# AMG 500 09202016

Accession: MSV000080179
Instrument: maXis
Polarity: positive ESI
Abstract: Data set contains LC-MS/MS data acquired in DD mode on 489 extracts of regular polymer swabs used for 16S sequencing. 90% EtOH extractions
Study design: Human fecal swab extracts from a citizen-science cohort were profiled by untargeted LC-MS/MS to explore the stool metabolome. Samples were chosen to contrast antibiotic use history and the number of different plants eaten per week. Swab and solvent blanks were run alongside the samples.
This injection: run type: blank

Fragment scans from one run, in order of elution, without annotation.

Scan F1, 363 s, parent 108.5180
86.0051 14
87.0046 100
90.9487 26
95.0094 11
95.9511 12
96.0081 71
97.9521 13
98.9781 15
104.0163 30
106.0112 25
106.9694 11

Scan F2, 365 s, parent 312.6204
88.9674 32
97.1002 31
106.9799 49
116.9862 34
129.9939 33
148.9872 35
234.9768 37
240.9528 100
241.9445 32
242.9615 78
254.9627 64
255.2914 32
256.9465 65
256.9789 73
258.9548 82
259.0715 38
260.9723 37
268.0682 63
272.9763 37
274.9501 53
274.9901 52
310.1198 72

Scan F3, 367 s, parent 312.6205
107.0906 53
153.0382 49
162.9874 53
187.9996 49
190.9873 54
194.9650 53
195.1238 59
214.9840 100
237.9511 59
247.8707 49
256.9803 83
257.9814 84
266.9129 67
269.0947 49
270.0685 51
271.2391 70
281.0816 57
286.9140 60
293.2467 52
300.1041 51
310.2518 49
311.1140 65

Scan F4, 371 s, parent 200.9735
97.9706 9
114.9689 22
115.9690 9
130.9743 8
131.9421 11
131.9755 14
146.9640 12
148.9804 13
150.9772 9
153.9547 14
155.9741 16
156.9766 11
158.9605 18
159.9672 21
171.9714 10
176.9753 17
177.9556 37
177.9828 24
178.9794 21
179.0011 35
185.9750 8
200.9719 100

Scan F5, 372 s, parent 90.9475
76.9868 24
79.0001 27
87.0038 100
88.0047 96
90.9472 96

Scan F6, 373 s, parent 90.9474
78.4990 12
87.0037 66
87.5044 100
87.5497 5
88.0038 34

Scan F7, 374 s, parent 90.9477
79.0005 10
87.0034 69
87.5061 100
88.0051 78

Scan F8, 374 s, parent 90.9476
79.9966 34
80.9376 15
87.0086 68
88.0041 100
90.9466 58

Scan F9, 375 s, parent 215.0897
108.9120 9
112.0713 8
113.9562 14
116.9091 6
118.9094 6
126.9278 8
131.9298 9
133.9261 8
134.0827 13
145.9929 6
149.9389 28
150.1352 6
150.9753 13
151.9326 6
162.1344 9
167.9505 12
172.9558 9
188.0353 9
191.9209 12
193.1097 6
212.0895 11
215.0901 100

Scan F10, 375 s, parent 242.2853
82.9364 9
97.9669 6
113.9616 22
114.9905 8
115.9865 8
133.0122 6
133.9757 7
148.0168 7
156.0169 6
177.1244 7
177.9730 7
185.1035 10
188.0017 22
188.0289 8
197.0683 6
203.0041 8
215.9978 7
216.9178 8
226.1833 9
227.8911 10
236.8745 15
242.2867 100

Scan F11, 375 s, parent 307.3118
97.9715 3
119.0829 3
120.0881 4
137.1048 3
162.9991 4
165.1379 8
178.9780 4
180.9970 3
189.0390 3
197.1492 4
198.8942 3
200.0536 3
200.1291 3
226.8958 6
247.2292 4
282.8851 7
284.8795 3
289.1238 3
305.1586 5
305.1781 5
305.3033 11
307.3108 100

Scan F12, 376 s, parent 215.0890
90.9040 12
91.0583 3
104.9668 6
114.9520 6
133.9257 4
149.9401 17
167.0841 7
167.9481 5
168.1073 8
197.1346 8
215.0908 100

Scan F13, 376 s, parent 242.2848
93.0686 6
114.9487 9
131.0000 9
135.0046 10
146.9785 7
152.9821 10
159.9640 7
162.9921 8
163.0089 7
171.1461 13
174.9909 7
178.9975 7
187.1507 7
188.0056 11
209.0117 7
209.1912 8
212.9323 8
222.9063 12
225.8891 10
236.8879 7
237.9669 7
242.2861 100

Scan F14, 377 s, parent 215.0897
80.0475 6
90.9027 4
95.0870 6
118.9647 7
122.0309 7
125.9689 10
129.0015 7
131.9301 9
146.9629 7
148.9871 6
149.9424 30
150.9427 4
165.0012 4
167.9506 6
172.9584 7
174.9562 4
181.1431 7
191.9961 6
215.0903 100

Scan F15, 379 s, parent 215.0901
90.9482 3
91.0521 4
100.9419 3
107.0824 4
113.9656 3
115.9602 4
131.0254 4
131.9301 15
131.9533 3
133.9326 3
141.0002 4
141.9541 3
149.9413 11
151.9423 10
162.1772 3
166.9984 4
167.9494 7
169.9468 4
171.0013 3
179.9047 4
205.0234 4
215.0896 100

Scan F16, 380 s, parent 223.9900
97.9695 40
127.9807 13
131.9727 15
141.9581 39
148.0061 9
155.9726 30
156.9840 15
158.0184 10
159.9704 100
169.0479 8
177.9785 13
179.9811 13
182.9859 16
183.1071 11
192.0990 12
193.8296 12
200.9722 44
201.0033 9
202.0011 8
202.9945 8
204.1458 8
213.1285 8

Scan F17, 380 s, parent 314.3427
95.0866 4
106.9775 6
107.0713 5
116.9872 4
119.9905 4
138.9955 4
139.0459 4
161.0286 4
192.0389 4
206.9919 4
229.0189 4
238.9605 5
246.2331 4
256.9798 4
260.9748 4
266.8855 4
268.0771 5
296.3354 11
299.0465 4
301.1077 5
312.2755 4
314.3442 100

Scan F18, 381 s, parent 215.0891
109.0958 7
112.9527 3
113.9612 7
114.9567 8
131.9303 5
133.9314 6
149.9390 17
152.9691 9
159.0286 8
172.9468 4
190.9684 8
192.0810 8
196.0338 7
215.0916 100

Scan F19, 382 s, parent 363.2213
169.0337 16
179.0000 14
194.9954 31
197.0135 49
198.0166 13
209.0130 15
210.9922 11
211.0290 94
212.0307 12
213.0044 30
215.0219 11
227.0216 100
228.0263 19
228.9963 35
229.0285 10
230.0084 11
247.0113 23
281.1081 14
337.1589 9
341.1783 23
361.3626 21
363.2213 84

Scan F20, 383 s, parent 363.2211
151.0235 8
179.0010 12
193.0132 11
194.9989 15
196.9778 10
197.0132 37
198.0155 11
209.0115 17
210.0129 10
211.0287 89
212.0305 23
213.0053 58
227.0238 100
228.0237 20
229.0007 47
231.0174 10
245.0349 12
247.0157 38
281.1087 14
341.1807 9
361.3669 15
363.2207 77

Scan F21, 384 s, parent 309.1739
82.0548 4
85.1037 5
91.0581 5
109.0639 4
130.9790 6
141.0658 4
151.0260 9
169.0365 5
223.0649 43
225.0800 6
299.7308 4
307.1599 4
307.2221 5
307.3122 100
309.1696 23

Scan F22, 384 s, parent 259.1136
129.9945 11
133.9752 8
168.9966 14
169.0376 13
170.9743 7
184.0346 8
186.9572 8
192.9777 7
194.0439 17
194.9944 17
197.0128 21
209.0148 14
211.0263 26
212.0592 7
216.0742 9
225.9737 10
227.0232 38
228.0313 13
229.0015 32
236.0890 100
236.8883 8
245.0978 9

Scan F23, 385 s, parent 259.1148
88.9692 10
90.9500 9
100.9490 8
146.9554 8
159.9988 7
164.0147 8
167.9432 10
191.1339 8
191.9973 8
194.0417 36
194.9485 8
194.9937 12
196.0431 9
196.9734 9
211.0253 15
227.0252 12
227.0866 24
229.0048 18
236.0891 93
245.0938 11
247.0154 12
259.1139 100

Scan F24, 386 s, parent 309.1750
99.0781 6
113.9672 5
115.9828 5
126.0916 6
127.0917 5
140.0739 5
166.1083 6
169.0413 10
182.9722 5
203.0874 9
211.8630 7
214.8828 6
223.0647 40
225.0766 17
227.0328 6
230.1032 6
239.1098 5
275.1478 5
290.8922 6
291.1885 6
307.3116 100
309.1724 39

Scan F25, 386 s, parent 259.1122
88.9677 9
106.9785 9
148.9886 10
176.9831 16
180.0258 10
194.0488 20
199.0081 11
202.0438 12
209.0122 22
209.9946 9
211.0273 25
213.0076 31
227.0268 25
228.0222 12
229.0011 34
229.0283 18
231.0186 12
235.0915 12
236.0921 100
238.1573 11
245.0970 11
247.0111 13

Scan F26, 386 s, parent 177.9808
86.9542 59
94.8994 33
116.9618 70
119.0472 89
128.9843 48
130.9996 78
132.9757 55
148.9734 47
151.9848 77
152.9877 56
153.9384 100
155.9335 47
155.9791 89
164.9846 53
171.9450 37
177.9814 50

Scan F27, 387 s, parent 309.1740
114.0863 7
135.0297 6
154.1221 10
155.0185 8
169.0363 14
177.1665 7
203.0890 7
218.9035 6
223.0593 47
223.1169 6
224.0618 9
225.0590 11
225.0794 9
226.0885 6
226.8820 6
238.1508 6
267.0503 7
280.0898 6
286.8676 8
291.2608 6
307.3123 100
309.1728 45

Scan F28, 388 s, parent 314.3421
88.9659 13
90.9430 7
134.9983 6
149.0122 10
214.9837 7
232.9919 7
240.9484 30
247.0141 15
254.9596 24
256.9423 9
256.9749 7
258.9561 10
259.0609 7
259.9569 7
260.9753 8
274.9883 10
275.9915 9
301.1116 16
310.1252 9
312.3199 7
312.3618 41
314.3421 100

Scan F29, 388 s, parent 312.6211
79.0243 16
88.9695 17
144.9969 18
214.9857 18
225.0602 22
229.0030 27
230.9824 26
240.9464 57
242.9277 40
254.9627 100
256.9403 31
256.9793 39
258.9567 26
259.0685 33
260.9691 20
265.8908 24
268.0717 41
274.9527 42
274.9911 68
290.9863 20
301.1151 18
310.1223 24

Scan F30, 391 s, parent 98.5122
86.0056 11
87.0042 72
88.0066 7
95.0126 8
96.0094 100
97.0102 4

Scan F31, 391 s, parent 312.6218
88.9688 26
130.9990 33
140.9954 28
147.0080 26
192.9805 26
210.9895 25
226.0231 28
229.0016 27
230.9844 25
240.9471 100
241.9478 28
242.9339 37
254.9608 94
256.9441 58
258.9541 50
259.0704 29
260.0600 25
268.0719 28
272.9780 24
274.9929 51
275.9885 41
301.1044 33

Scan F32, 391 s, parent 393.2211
95.0845 9
116.9809 7
138.9834 10
156.9903 7
164.9993 7
165.0368 12
174.9915 11
189.0066 9
309.1480 11
325.1482 20
327.1642 17
328.1649 8
329.1768 32
330.1824 10
345.1917 8
347.1881 100
348.1928 14
349.1870 15
365.1984 40
366.1997 18
367.2019 27
391.3633 11

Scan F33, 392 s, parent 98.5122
86.0062 4
87.0042 91
90.9473 6
95.0125 7
96.0096 100
97.0097 8

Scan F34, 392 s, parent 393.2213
85.0998 6
91.0551 7
131.0005 6
141.0034 6
155.0165 7
189.0073 6
260.9584 6
325.1453 7
327.1670 15
329.1776 22
331.1843 9
345.1810 6
347.1890 100
348.1901 23
349.1935 13
351.1788 6
365.1976 29
366.2058 10
367.1993 35
391.1914 15
391.3648 14
391.4022 7

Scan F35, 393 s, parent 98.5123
86.0077 7
87.0042 77
90.9481 7
95.0113 9
96.0089 100
97.0102 8

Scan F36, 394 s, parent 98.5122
86.0059 8
87.0040 85
90.9459 6
95.0122 9
96.0096 100
97.0097 9

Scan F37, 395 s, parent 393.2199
126.9850 5
131.0000 7
138.9851 5
143.0010 4
174.9903 13
179.0526 4
189.0041 10
203.0239 4
307.1348 11
323.1370 4
325.1419 9
327.1646 21
329.1788 20
331.1770 7
347.1886 100
348.1918 14
349.1909 11
365.1992 35
366.2025 7
367.1996 16
370.2025 5
393.2166 6

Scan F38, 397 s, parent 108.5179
86.0063 16
87.0057 14
95.0110 10
96.0091 100
98.9391 13
99.9476 12

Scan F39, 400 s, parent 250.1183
97.0675 18
113.9638 13
114.9874 12
116.9649 13
117.0912 14
124.9700 17
152.9647 18
156.9566 14
164.9657 14
166.9795 23
167.9787 13
176.9661 18
183.9909 17
184.9892 99
186.9917 18
192.9910 17
194.9722 36
210.9842 20
212.9836 100
218.0777 13
230.1196 18
232.1723 13

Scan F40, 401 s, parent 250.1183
74.9371 17
83.0869 14
85.0990 28
133.9724 30
134.9709 15
140.9668 18
147.9790 16
153.0400 14
153.9665 15
164.9797 19
166.9796 98
182.0609 18
184.9920 66
194.9762 100
210.9836 17
211.9995 18
212.9851 87
214.9822 21
216.9780 16
217.9921 29
219.9919 38
230.9981 14

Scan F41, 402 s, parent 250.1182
113.9646 30
131.9734 19
145.0339 20
147.0393 21
151.0082 17
153.0410 17
164.9657 23
166.9805 100
180.9528 27
184.9889 78
187.9991 21
190.0035 17
194.9761 61
200.9840 33
210.9860 17
212.9852 98
213.9886 40
214.9881 23
215.8936 19
217.9896 28
220.0037 20
222.9715 19

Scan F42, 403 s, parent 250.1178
131.9775 14
140.9849 17
144.9785 11
148.9650 14
150.9794 11
152.9621 12
166.9794 94
167.9808 19
168.9803 14
181.0103 13
184.9895 48
185.9946 18
188.9997 11
189.0587 11
196.9890 14
198.9819 11
202.9978 23
212.9860 100
213.9851 17
214.9893 32
217.9911 18
241.0099 13

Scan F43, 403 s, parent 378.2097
81.0725 8
109.1031 6
130.9999 6
138.9861 7
144.9958 13
164.9963 7
165.0316 6
166.9742 6
167.0418 7
185.0144 6
189.0076 10
191.0038 8
203.0266 7
335.1667 9
337.1824 19
339.1765 10
351.1649 8
353.1878 13
355.1919 100
356.1963 25
357.1923 14
376.3544 10

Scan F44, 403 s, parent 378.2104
81.0440 5
131.0014 10
138.9891 6
149.0290 7
160.9775 6
173.9985 6
184.0047 8
185.1358 5
187.0058 5
193.0275 6
203.0213 7
212.9889 5
229.0641 5
285.1292 6
335.1648 9
337.1829 9
351.1617 5
353.2039 10
355.1936 100
356.1961 31
357.1930 6
376.3626 8

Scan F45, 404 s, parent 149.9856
79.0583 57
82.9337 53
87.0447 28
105.9705 85
116.9606 79
121.0315 60
122.0444 100
131.9287 66
134.9736 55
144.9812 26

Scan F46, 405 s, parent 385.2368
93.0685 3
97.0659 4
149.0936 4
164.9955 4
172.1113 3
175.1295 6
203.0842 4
206.8886 4
229.1946 3
230.9473 5
285.1686 5
298.0576 5
316.9437 3
322.0721 4
332.9349 4
334.9404 3
336.9313 4
382.9708 4
383.2646 6
383.3105 6
383.3419 5
385.2360 100

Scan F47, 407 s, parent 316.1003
85.0966 15
130.9986 23
142.9806 15
147.0646 14
160.0662 14
166.9828 28
167.0737 42
175.0256 14
179.0488 15
184.9893 19
208.9962 20
212.9882 22
238.0065 15
241.8803 14
246.0648 15
269.1225 15
272.8927 15
291.0377 14
311.0952 20
312.7809 14
314.2982 24
314.3448 100

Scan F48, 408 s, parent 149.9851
99.9492 72
100.9451 63
105.9647 76
121.0394 100
122.0437 48
124.9591 74
140.9532 74
146.9683 76

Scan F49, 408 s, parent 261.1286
100.0760 8
113.9643 8
118.0647 12
132.9768 8
141.9572 8
146.0979 9
157.0984 11
166.9871 8
168.9712 11
171.0759 10
208.0121 11
210.8958 8
226.1338 14
234.0751 9
235.0655 8
236.8961 11
237.1081 10
243.1404 9
245.1076 9
250.1808 12
256.0069 16
261.1322 100

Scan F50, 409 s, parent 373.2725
85.0619 3
91.0557 3
95.0876 3
120.0797 5
129.0442 5
136.0760 3
136.1191 3
137.1377 4
144.9950 5
145.1025 3
158.0072 3
162.1301 3
183.0843 3
199.0094 3
279.0621 3
299.3712 4
311.2900 5
340.9217 3
371.2386 7
371.3157 3
371.3529 5
373.2734 100

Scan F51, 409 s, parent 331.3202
81.0712 39
91.0515 65
117.0901 36
122.0610 36
135.0807 39
141.1576 40
149.1199 46
153.0009 36
163.1480 38
167.1040 42
198.8909 35
207.0128 35
227.2005 49
248.8854 36
270.9107 35
301.1137 50
308.9010 61
314.1350 38
321.9311 42
326.9066 100
329.1979 46
329.7946 56

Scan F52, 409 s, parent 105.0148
93.0019 100
102.0165 39

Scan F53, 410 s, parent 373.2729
121.0954 3
129.0534 4
130.0758 2
133.0960 2
147.1194 2
150.1042 2
150.1300 2
172.0186 2
176.1401 2
191.1802 2
193.1089 2
233.0715 2
235.0602 2
241.0970 2
247.2424 3
251.3150 2
306.6678 2
311.2944 3
341.7254 2
371.2068 2
371.3510 4
373.2733 100

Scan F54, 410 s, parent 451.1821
87.0414 5
91.0544 5
99.0849 5
107.0707 5
117.0923 11
128.1111 6
146.9757 5
185.1269 7
203.1798 7
237.1851 5
340.1580 6
360.1007 8
367.8619 6
381.6577 8
383.2123 5
442.3568 6
448.3992 8
449.2302 6
449.3250 10
449.3807 8
449.4030 9
451.1794 100

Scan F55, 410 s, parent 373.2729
101.0605 2
109.0987 2
119.0628 2
134.0991 4
136.0792 2
176.7962 2
205.0500 5
217.0876 2
225.0308 4
241.0607 2
243.8991 2
268.2592 4
291.2870 2
320.9227 2
331.3096 2
332.0722 2
341.3710 2
348.0621 2
363.1949 3
366.9563 2
371.2746 2
373.2729 100

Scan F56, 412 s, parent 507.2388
167.0222 4
167.0537 4
185.0530 6
199.0726 15
222.9720 5
227.0230 6
269.1515 12
273.0876 4
283.0327 4
417.1869 100
418.1884 30
419.1883 20
420.1828 6
491.2058 6
505.4178 7
507.2386 68

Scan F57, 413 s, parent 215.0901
108.9170 10
122.9836 12
128.9590 5
131.9292 35
133.9306 20
141.0031 8
148.9880 12
149.9402 46
151.9379 30
151.9796 5
159.0005 15
167.9518 26
168.9798 9
174.9551 6
179.1500 9
191.9697 13
208.8795 6
215.0879 100

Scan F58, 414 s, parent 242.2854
90.9464 7
99.1173 12
101.0646 7
121.1026 6
132.9945 5
148.9774 7
155.9745 10
173.9855 8
176.9896 7
193.0162 6
198.8783 5
206.9113 5
213.2107 7
218.9499 11
218.9894 8
219.8666 11
227.9026 10
231.9015 7
237.0053 6
237.8854 5
240.7666 7
242.2863 100

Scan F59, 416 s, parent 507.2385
95.0863 4
149.0465 7
199.0736 17
269.1523 6
273.0894 7
337.1318 5
417.1898 100
418.1893 39
419.1841 16
421.1276 5
491.2101 5
505.3575 5
507.2393 51

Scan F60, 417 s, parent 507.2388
199.0741 27
269.1495 8
273.0919 4
417.1893 100
418.1912 37
419.1907 12
491.2072 8
507.2382 67

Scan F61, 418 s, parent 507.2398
167.0563 4
199.0731 15
200.0796 5
269.1440 4
331.0817 5
417.1901 100
418.1906 30
419.1905 9
420.1910 5
507.2397 85

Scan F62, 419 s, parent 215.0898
108.9190 11
122.1549 14
131.9297 20
131.9712 13
132.9513 9
133.0717 6
142.9520 10
149.9377 14
150.9435 7
151.9359 7
172.9500 9
186.1363 12
192.9579 5
212.7896 12
213.0220 8
215.0888 100

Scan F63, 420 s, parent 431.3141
109.1013 2
115.0411 1
123.9601 1
168.0752 2
169.0265 2
170.0293 2
199.0764 2
203.1119 1
235.0614 3
246.1817 2
311.2940 4
312.3007 2
339.2293 27
340.2262 5
343.1431 2
344.1653 2
370.2560 2
413.2445 3
428.7746 1
429.2759 12
429.3712 1
431.3133 100
